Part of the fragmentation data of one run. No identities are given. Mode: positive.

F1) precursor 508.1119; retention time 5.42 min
Tall [33-100%]: 204.1209, 250.1700, 258.9981, 270.0363, 270.9001, 289.0546, 299.0608, 307.0651, 340.0710, 356.1568, 376.0951, 394.1041, 423.2422, 425.8176, 505.3234, 506.3253 | Medium [8-33%]: 162.9930, 193.0792, 202.9908, 278.1782, 288.0505, 381.4401, 427.9807 | Short [0-8%]: 280.9436

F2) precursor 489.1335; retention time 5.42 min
Tall [33-100%]: 142.0788, 191.1261, 197.0990, 203.1095, 227.1076, 231.1053, 246.0505, 251.7844, 255.1004, 258.1084, 269.1046, 272.8823, 288.0632, 293.1704, 297.1164, 298.1258, 299.0959, 300.1017, 306.0649, 340.0896, 350.0941, 358.0901, 373.4063, 402.2657, 481.2503 | Medium [8-33%]: 218.0984, 256.1010, 263.0272, 271.1327, 296.9517, 299.1852, 340.0416, 359.0927, 376.1188, 431.2893, 470.1497

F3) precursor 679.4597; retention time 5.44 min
Tall [33-100%]: 198.1847, 677.4805, 679.4672 | Medium [8-33%]: 156.1398, 190.9198, 263.0595, 268.2988, 311.2542, 370.2593, 371.9579, 390.1787, 408.3041, 410.3174, 424.1478, 425.1649, 431.2026, 436.7961, 437.1913, 438.1782, 440.8904, 443.0579, 464.2397, 467.8490, 506.7600, 510.9804, 514.1211, 518.9521, 572.0559, 582.3558, 642.1142, 646.0743, 677.0747, 677.4408, 677.9036

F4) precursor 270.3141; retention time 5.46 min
Tall [33-100%]: 107.0937, 128.9524, 153.9564, 157.0987, 158.1902, 168.9467, 169.0192, 195.0728, 196.8783, 221.1365

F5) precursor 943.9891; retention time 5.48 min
Tall [33-100%]: 158.9627, 399.9696, 406.2715, 437.1870, 480.4952, 509.2091, 514.1254, 599.7407, 698.7429, 710.5192, 728.9403, 943.9786 | Medium [8-33%]: 226.9576, 293.0785, 329.2610, 349.0410, 416.8055, 424.9309, 502.7935, 531.8351, 548.7532, 618.6978, 626.1112, 674.1309, 678.9506, 734.2861, 757.6658, 772.0985, 854.5694, 856.1119, 870.5917, 911.6439, 942.4274

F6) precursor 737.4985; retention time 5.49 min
Tall [33-100%]: 737.5027 | Short [0-8%]: 107.9667, 158.0181, 165.9257, 255.1019, 285.1729, 300.9781, 327.0796, 330.0234, 386.8987, 417.7854, 418.8804, 419.8913, 430.7810, 440.2219, 453.9197, 471.8351, 477.7636, 480.8531, 487.9055, 523.2273, 524.7900, 531.0093, 544.3978, 566.1539, 577.6772, 619.1038, 648.8393, 650.5692, 679.4641, 681.5098, 693.1353, 731.2851, 735.1493, 735.4623

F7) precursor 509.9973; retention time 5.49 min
Tall [33-100%]: 135.0438, 144.9328, 152.9971, 158.9677, 182.1187, 188.8491, 226.9306, 226.9546, 249.9119, 250.8945, 253.1221, 255.1019, 270.7986, 284.9713, 293.1500, 305.9257, 433.2673, 438.4822, 507.3425 | Medium [8-33%]: 282.2162, 353.8581, 428.1701

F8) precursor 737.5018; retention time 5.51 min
Tall [33-100%]: 737.4974 | Medium [8-33%]: 313.1320 | Short [0-8%]: 300.2672, 308.8359, 314.1754, 350.0867, 354.7272, 413.2577, 435.8231, 440.8277, 453.1822, 461.0118, 463.4980, 470.8543, 471.6536, 472.7565, 518.3854, 535.1635, 561.3762, 563.3774, 573.1703, 581.7698, 583.8551, 592.2677, 624.1854, 631.9266, 632.1718, 653.7256, 677.6910, 684.0269, 710.3336, 711.7665, 718.4247, 724.1496, 726.5565, 735.9212

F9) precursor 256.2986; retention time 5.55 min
Tall [33-100%]: 97.9920, 115.9450, 155.0549, 177.0327, 183.1194, 208.1187, 256.2991 | Medium [8-33%]: 141.0677, 168.0787

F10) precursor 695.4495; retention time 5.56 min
Tall [33-100%]: 220.9354, 262.7305, 382.8733, 480.2077, 536.7812, 546.1365, 605.5697, 678.9408, 683.3665, 695.4515 | Medium [8-33%]: 133.9820, 177.1068, 189.0352, 220.8792, 226.9578, 270.9888, 282.1194, 289.9184, 299.0409, 309.1370, 332.3164, 335.1817, 358.7536, 394.8832, 406.1595, 419.6796, 434.8600, 437.2082, 438.2242, 501.1039, 515.4445, 565.9365, 602.7377, 608.4340, 643.6486, 693.0677

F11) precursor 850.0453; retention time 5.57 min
Tall [33-100%]: 161.0335, 203.0704, 217.0761, 284.8674, 379.0313, 407.1187, 437.2165, 490.1638, 807.9980 | Medium [8-33%]: 132.9863, 245.8447, 358.6594, 374.9505, 429.9721, 431.7238, 431.9535, 469.6979, 484.8026, 510.2656, 539.1448, 541.1658, 566.1165, 587.9216, 591.7354, 673.7853, 673.9506, 683.2728, 685.0168, 689.1331, 690.1671, 695.4539, 705.8165, 757.8911, 808.1257, 808.9892, 809.0426

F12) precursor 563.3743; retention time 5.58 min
Tall [33-100%]: 563.3733 | Medium [8-33%]: 164.0365, 203.1751, 240.1945, 250.1731, 270.9426, 292.8161, 297.1540, 299.2196, 314.2458, 321.8381, 337.1031, 337.1286, 395.9197, 397.1682, 408.7987, 424.8406, 429.9510, 463.8758, 477.8723, 489.2692, 539.0010, 561.3619, 561.4044 | Short [0-8%]: 453.9408

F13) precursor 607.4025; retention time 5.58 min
Tall [33-100%]: 211.8738, 218.9369, 249.1007, 341.2354, 352.0104, 481.1105, 511.2051, 607.3987 | Medium [8-33%]: 107.9584, 252.9827, 311.1732, 323.8802, 325.8640, 351.9250, 398.9234, 401.8226, 416.2124, 434.2248, 437.1786, 498.1493, 523.0360, 531.5092, 533.1118, 539.1396, 565.1266, 574.3906, 575.6745, 605.3346, 605.3934 | Short [0-8%]: 456.7418, 543.9102

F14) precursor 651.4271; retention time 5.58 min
Tall [33-100%]: 118.9713, 133.0849, 185.0148, 309.9702, 328.2288, 337.1081, 338.0955, 351.9138, 362.1011, 381.7132, 395.1360, 395.9474, 417.9236, 509.2180, 566.1538, 581.0546, 606.1428, 648.3424, 649.3795, 651.4284 | Medium [8-33%]: 365.0233, 449.8705, 473.0723, 483.7772, 489.3044, 514.1163, 577.1653, 637.7335, 640.5211, 649.4426 | Short [0-8%]: 285.7143

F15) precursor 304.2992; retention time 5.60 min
Tall [33-100%]: 212.2366, 214.2473 | Medium [8-33%]: 104.9765, 110.9947, 118.9192, 118.9995, 125.9304, 127.0855, 149.9426, 165.1268, 182.1187, 189.9721, 199.1216, 213.2422, 214.7545, 220.9825, 225.1711, 242.9073, 266.3332, 273.1355 | Short [0-8%]: 300.3051

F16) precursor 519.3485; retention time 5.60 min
Tall [33-100%]: 519.3494 | Medium [8-33%]: 128.9478, 236.2103, 241.1733, 248.9940, 250.1196, 256.9617, 312.0622, 337.1118, 338.1101, 343.0873, 356.8069, 361.8701, 388.8508, 391.8039, 392.1822, 399.4483, 418.4691, 433.9304, 438.0739, 438.1947, 448.4153, 499.3673 | Short [0-8%]: 289.7047, 308.1332, 320.7465, 382.9937, 468.2751

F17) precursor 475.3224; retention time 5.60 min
Tall [33-100%]: 475.3252 | Medium [8-33%]: 159.0681, 197.0738, 236.1094, 308.8708, 310.9311, 316.1257, 327.1768, 339.0953, 361.1890, 412.0938, 434.0631, 437.0320, 461.0544 | Short [0-8%]: 126.8433, 448.6809, 471.7313

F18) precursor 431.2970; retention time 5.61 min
Tall [33-100%]: 431.2987 | Medium [8-33%]: 105.0663, 129.9828, 182.0864, 188.8135, 240.0588, 287.2167, 290.0775, 298.9271, 301.9319, 302.0331, 311.2856, 315.7437, 322.1453, 388.2898, 404.3081, 424.1927 | Short [0-8%]: 217.1852, 298.1567

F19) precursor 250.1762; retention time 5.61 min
Tall [33-100%]: 105.0030, 149.0276, 149.9084, 177.0828, 208.9262, 209.1046 | Short [0-8%]: 190.1120

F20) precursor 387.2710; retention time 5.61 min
Tall [33-100%]: 387.2695 | Medium [8-33%]: 95.0802, 149.8987, 173.1322, 217.9338, 220.1755, 228.9228, 236.9205, 239.0945, 270.2354, 274.1002, 317.2662, 331.1597, 350.0755, 359.0663, 369.2373, 379.1976 | Short [0-8%]: 380.1284

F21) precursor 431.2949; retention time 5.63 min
Tall [33-100%]: 133.0666, 191.0656, 207.2066, 237.1137, 248.8842, 275.1591, 278.8692, 300.9057, 306.0476, 394.3809, 420.1892, 426.4382 | Medium [8-33%]: 112.0551, 283.2169, 426.6766

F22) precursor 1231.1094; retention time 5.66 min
Tall [33-100%]: 310.1202, 311.1217 | Medium [8-33%]: 156.9217, 173.0747, 182.1188, 238.9439, 246.7505, 268.1261, 291.9756, 303.0605, 312.1209, 313.3223, 389.0865, 412.7805, 521.8308, 529.7581, 564.1574, 625.0013, 670.7816, 689.8749, 775.7200, 845.8241, 846.2062, 1027.8665, 1082.2178 | Short [0-8%]: 241.1951, 345.1107, 402.1102, 411.9075, 548.3945, 561.6405, 614.8870, 632.0920, 663.0563, 830.7723, 1090.7660

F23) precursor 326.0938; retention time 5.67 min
Tall [33-100%]: 111.0870, 166.0796, 167.0352, 167.0866, 168.0812, 169.0813, 170.1034, 171.0930, 172.9700, 182.0554, 191.0582, 208.0440, 222.0253, 226.0606, 235.0586, 240.0314, 240.0558, 241.0374, 246.9725, 252.9952, 258.0424, 260.0370, 269.1145, 270.1211, 272.0249, 276.0677, 295.1368, 307.1076, 316.1152, 317.1281, 326.0977 | Medium [8-33%]: 130.0396, 193.0848, 209.0442, 310.2191

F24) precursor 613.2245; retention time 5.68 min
Tall [33-100%]: 326.0963, 327.0959 | Medium [8-33%]: 133.9336, 228.9530, 238.8669, 239.0331, 250.8694, 292.3152, 300.1190, 309.1229, 310.1315, 313.9568, 323.1601, 325.1675, 325.1970, 325.2453, 326.2163, 327.2237, 328.0830, 328.1043, 358.0714, 393.8593, 416.0948, 611.3873 | Short [0-8%]: 135.0022, 169.9261, 227.7470, 281.8419, 321.2494, 324.1601, 326.2847, 329.9476, 330.2188, 330.9679, 382.3864, 390.0961

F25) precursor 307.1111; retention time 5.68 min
Tall [33-100%]: 164.0493, 168.0760, 191.0683, 192.0777, 208.0486, 222.0265, 231.0247, 240.0311, 257.0895, 258.0412, 267.1004, 270.1297, 276.0516, 300.0501 | Medium [8-33%]: 118.9409, 132.9931, 133.8921, 136.9890, 151.0071, 164.0057, 177.9394, 185.9072, 209.0672, 212.2391, 218.0309, 237.1535, 241.0445, 243.1184, 248.0966, 251.0144, 253.0085, 254.0111, 254.1016, 268.0655, 307.1068, 307.1142

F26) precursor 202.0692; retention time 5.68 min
Tall [33-100%]: 145.9915, 159.0113, 165.0745, 167.0758, 167.0969, 168.0816, 169.0909, 170.0918, 173.0537, 192.0847 | Medium [8-33%]: 115.0551, 118.1045, 128.0589, 132.0103, 132.9977, 139.1406, 144.9952, 152.0631, 163.9754, 166.8655, 171.0982, 177.0279, 178.0799, 180.0804, 181.1428, 193.0848, 194.0817, 196.0777, 196.9482

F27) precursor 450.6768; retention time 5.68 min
Tall [33-100%]: 307.1142 | Medium [8-33%]: 107.1473, 184.1280, 224.0257, 240.0347, 253.0185, 257.0970, 258.0471, 270.1381, 276.0215, 307.1590, 307.7806, 308.1125, 309.1108, 316.1198, 317.1174, 317.1304, 324.3569 | Short [0-8%]: 142.8462, 169.0965, 173.0524, 178.0722, 191.0629, 192.0628, 226.0560, 242.0180, 243.1091, 244.0659, 254.0127, 263.8349, 307.7072, 308.2312, 326.0873, 339.1138, 340.1078, 358.0811

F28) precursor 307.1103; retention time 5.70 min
Tall [33-100%]: 135.0045, 146.0708, 152.0704, 167.0660, 167.0969, 168.0760, 169.0883, 170.0901, 186.0505, 193.0847, 208.0526, 222.0209, 222.0520, 223.0259, 239.0269, 240.0346, 240.2161, 242.0458, 243.1153, 244.0223, 244.0565, 245.0775, 253.0145, 254.0857, 267.0614, 268.1130, 269.0655, 269.1275, 272.0315, 276.0508, 277.0640, 291.0309, 305.1559 | Medium [8-33%]: 192.0793, 256.0247, 258.0457

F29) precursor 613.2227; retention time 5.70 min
Tall [33-100%]: 326.0960 | Medium [8-33%]: 119.0212, 133.0918, 136.0750, 265.0259, 310.1165, 311.1382, 317.8445, 323.2277, 325.3218, 327.1017, 328.1038, 329.0913, 330.2007, 407.0868, 542.8480, 547.0016, 587.0770, 611.3238, 611.3680 | Short [0-8%]: 266.1482, 312.9665, 326.1876, 326.2702, 326.6874, 390.3988, 430.1576, 479.0088, 552.0873

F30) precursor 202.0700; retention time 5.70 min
Tall [33-100%]: 97.9388, 101.9621, 132.0789, 133.9658, 137.9832, 167.0750, 168.0812, 169.0606, 169.0920, 170.0909, 177.0167, 194.0872, 197.0459 | Medium [8-33%]: 98.9934, 178.0138, 184.0848

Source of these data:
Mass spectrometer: maXis
Preparation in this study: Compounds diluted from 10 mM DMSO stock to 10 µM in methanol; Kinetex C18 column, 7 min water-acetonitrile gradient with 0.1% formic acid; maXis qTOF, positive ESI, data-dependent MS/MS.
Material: natural product library compound MLS001075531
Run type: standard
Method: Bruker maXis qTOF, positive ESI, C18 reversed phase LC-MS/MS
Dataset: NIH Natural Products Library
Accession: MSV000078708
